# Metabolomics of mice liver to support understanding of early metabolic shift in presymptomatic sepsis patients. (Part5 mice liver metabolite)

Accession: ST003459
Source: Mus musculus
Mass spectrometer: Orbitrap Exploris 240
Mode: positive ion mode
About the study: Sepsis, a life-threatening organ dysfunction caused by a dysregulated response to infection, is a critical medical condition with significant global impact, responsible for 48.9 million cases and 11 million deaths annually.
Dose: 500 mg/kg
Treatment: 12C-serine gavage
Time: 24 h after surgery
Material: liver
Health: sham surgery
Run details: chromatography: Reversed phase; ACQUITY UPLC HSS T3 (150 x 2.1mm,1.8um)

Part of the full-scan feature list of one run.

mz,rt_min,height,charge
701.409,14.28,7.2e4,-
148.097,14.28,6.2e4,-
533.341,14.29,8.0e4,-
469.296,14.29,7.5e4,-
431.777,14.29,6.3e4,-
287.269,14.29,6.3e4,-
481.891,14.30,6.4e4,-
579.361,14.31,9.4e4,-
135.102,14.31,8.1e4,-
246.243,14.31,7.1e4,-
401.262,14.31,6.4e4,-
127.112,14.32,9.0e4,-
206.988,14.32,8.2e4,-
279.232,14.32,7.9e4,-
350.327,14.32,7.4e4,-
330.009,14.32,6.2e4,-
142.123,14.32,6.2e4,-
127.075,14.34,9.0e4,-
415.211,14.34,8.4e4,-
477.301,14.34,8.3e4,-
288.290,14.34,6.4e4,-
177.956,14.34,6.2e4,-
220.935,14.35,9.2e4,-
320.920,14.35,6.4e4,-
253.142,14.36,9.3e4,-
760.463,14.36,7.7e4,-
199.133,14.36,7.4e4,-
565.855,14.36,7.3e4,-
457.329,14.36,6.7e4,-
193.143,14.37,8.5e4,-
313.178,14.37,7.8e4,-
207.174,14.37,6.6e4,-
407.185,14.38,8.6e4,-
361.222,14.38,8.0e4,-
111.080,14.38,7.9e4,-
244.227,14.38,6.8e4,-
397.271,14.39,8.3e4,-
272.258,14.39,8.0e4,-
434.852,14.39,7.8e4,-
163.075,14.39,7.0e4,-
119.086,14.40,7.8e4,-
496.421,14.40,7.7e4,-
642.567,14.40,7.0e4,-
153.127,14.40,6.5e4,-
383.352,14.40,6.1e4,-
439.379,14.40,6.0e4,-
475.173,14.41,9.9e4,-
229.143,14.41,9.6e4,-
471.796,14.41,7.5e4,-
282.204,14.41,7.1e4,-
365.303,14.41,6.4e4,-
210.110,14.42,7.6e4,-
341.269,14.42,7.4e4,-
123.055,14.43,7.9e4,-
700.262,14.43,7.2e4,-
117.018,14.43,6.6e4,-
587.868,14.43,6.3e4,-
246.862,14.43,6.2e4,-
452.395,14.44,7.7e4,-
553.116,14.44,7.6e4,-
265.180,14.44,7.2e4,-
185.154,14.44,7.1e4,-
380.301,14.44,6.3e4,-
371.226,14.46,8.6e4,-
691.350,14.46,7.4e4,-
394.352,14.46,6.3e4,-
299.162,14.46,6.0e4,-
356.279,14.47,1.6e5,-
348.311,14.47,6.4e4,-
506.191,14.48,7.7e4,-
215.070,14.48,6.8e4,-
445.288,14.48,6.7e4,-
359.243,14.49,8.0e4,-
93.070,14.49,7.4e4,-
503.799,14.49,6.7e4,-
267.268,14.49,6.4e4,-
694.496,14.49,6.3e4,-
517.778,14.50,7.2e4,-
237.185,14.50,6.6e4,-
150.112,14.50,6.4e4,-
315.134,14.52,8.5e4,-
183.174,14.52,7.4e4,-
190.988,14.52,6.4e4,-
467.301,14.53,6.5e4,-
106.086,14.54,7.9e4,-
133.961,14.55,6.8e4,-
70.073,14.55,6.5e4,-
716.437,14.57,7.1e4,-
185.154,14.57,6.4e4,-
518.813,14.57,6.4e4,-
511.327,14.57,6.2e4,-
760.463,14.58,7.2e4,-
143.107,14.58,6.5e4,-
701.411,14.58,6.2e4,-
700.261,14.59,6.9e4,-
125.032,14.59,6.6e4,-
642.567,14.59,6.2e4,-
601.374,14.60,7.0e4,-
347.125,14.60,6.2e4,-
587.868,14.60,6.2e4,-
